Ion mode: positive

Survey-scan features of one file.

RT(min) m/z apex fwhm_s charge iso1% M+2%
15.58 609.620 2.7e1 4 - - -
15.58 666.682 2.6e1 7 - - -
15.58 678.696 2.4e1 5 - - -
15.58 652.667 2.4e1 5 - - -
15.58 589.552 2.3e1 20 - - -
15.58 659.637 2.2e1 4 - - -
15.58 575.541 2.1e1 25 - - -
15.58 682.660 1.8e1 4 - - -
15.58 700.691 1.5e1 7 - - -
15.58 622.629 5.0e1 13 - - -
15.58 586.539 3.1e1 7 - - -
15.58 549.525 2.8e1 4 - - -
15.58 110.022 1.1e1 5 - - -
15.59 676.659 2.9e1 7 - - -
15.59 595.611 2.7e1 5 - - -
15.59 688.679 2.6e1 3 - - -
15.59 445.322 1.6e1 6 - - -
15.59 102.132 1.4e1 7 - - -
15.60 245.884 3.3e1 10 - - -
15.60 595.599 3.2e1 9 - - -
15.60 663.656 2.8e1 8 - - -
15.60 429.409 2.8e1 2 - - -
15.60 623.623 2.7e1 4 - - -
15.60 631.599 2.4e1 5 - - -
15.60 509.475 2.2e1 6 - - -
15.60 100.960 2.0e1 21 - - -
15.60 928.241 1.7e1 10 - - -
15.61 608.602 4.8e1 7 - - -
15.61 186.981 4.5e1 10 - - -
15.61 534.513 4.4e1 7 - - -
15.61 618.605 4.1e1 4 - - -
15.61 551.536 3.3e1 14 - - -
15.61 138.982 2.7e1 11 - - -
15.61 649.648 2.4e1 4 - - -
15.61 525.519 2.2e1 13 - - -
15.61 558.506 2.1e1 13 - - -
15.61 495.470 1.3e1 6 - - -
15.62 620.608 5.1e1 11 1 64 -
15.62 554.569 4.9e1 7 - - -
15.62 562.528 4.5e1 7 - - -
15.62 678.677 3.1e1 4 - - -
15.62 496.488 3.1e1 7 - - -
15.62 508.480 2.7e1 4 - - -
15.62 506.476 2.4e1 13 - - -
15.62 103.961 2.2e1 15 - - -
15.62 627.563 1.7e1 3 - - -
15.62 643.606 1.5e1 4 - - -
15.62 101.970 1.3e1 5 - - -
15.62 244.894 1.2e1 6 - - -
15.62 710.662 1.1e1 3 - - -
15.62 459.334 1.1e1 5 - - -
15.63 606.600 4.9e1 13 - - -
15.63 142.993 3.0e1 11 - - -
15.63 672.653 2.2e1 8 - - -
15.63 470.468 1.9e1 8 - - -
15.63 514.545 1.4e1 4 - - -
15.63 533.362 1.0e1 5 - - -
15.64 560.518 3.7e1 18 - - -
15.64 593.589 3.5e1 13 - - -
15.64 672.636 2.3e1 4 - - -
15.64 535.503 2.3e1 23 - - -
15.64 714.679 1.6e1 4 - - -
15.64 443.335 1.5e1 4 - - -
15.64 137.970 8.1e0 5 - - -
15.64 624.636 3.8e1 3 - - -
15.64 605.587 3.2e1 10 - - -
15.64 591.562 3.0e1 10 - - -
15.64 284.915 3.0e1 7 - - -
15.64 482.453 2.9e1 6 - - -
15.64 507.266 2.8e1 5 - - -
15.64 702.681 2.1e1 6 - - -
15.64 559.502 1.4e1 3 - - -
15.64 667.695 1.2e1 5 - - -
15.64 713.660 1.2e1 4 - - -
15.65 145.961 3.6e1 4 - - -
15.65 602.571 3.3e1 2 - - -
15.65 546.503 3.0e1 6 - - -
15.65 539.530 2.5e1 3 - - -
15.65 614.572 2.5e1 5 - - -
15.65 401.293 2.2e1 11 - - -
15.65 677.669 2.2e1 7 - - -
15.65 535.495 2.1e1 5 - - -
15.66 650.658 4.5e1 22 - - -
15.66 688.664 3.3e1 4 - - -
15.66 560.529 3.1e1 4 - - -
15.66 609.608 2.7e1 3 - - -
15.66 704.712 2.0e1 5 - - -
15.66 399.307 1.6e1 4 - - -
15.66 720.747 1.5e1 5 - - -
15.67 146.984 3.3e1 8 - - -
15.67 541.553 2.5e1 5 - - -
15.67 589.535 2.3e1 3 - - -
15.67 696.646 2.3e1 4 - - -
15.67 555.576 2.1e1 9 - - -
15.67 643.589 1.8e1 5 - - -
15.67 681.610 1.4e1 2 - - -
15.68 618.591 5.0e1 7 - - -
15.68 526.534 4.0e1 18 - - -
15.68 520.489 3.2e1 9 - - -
15.68 621.602 3.0e1 9 - - -
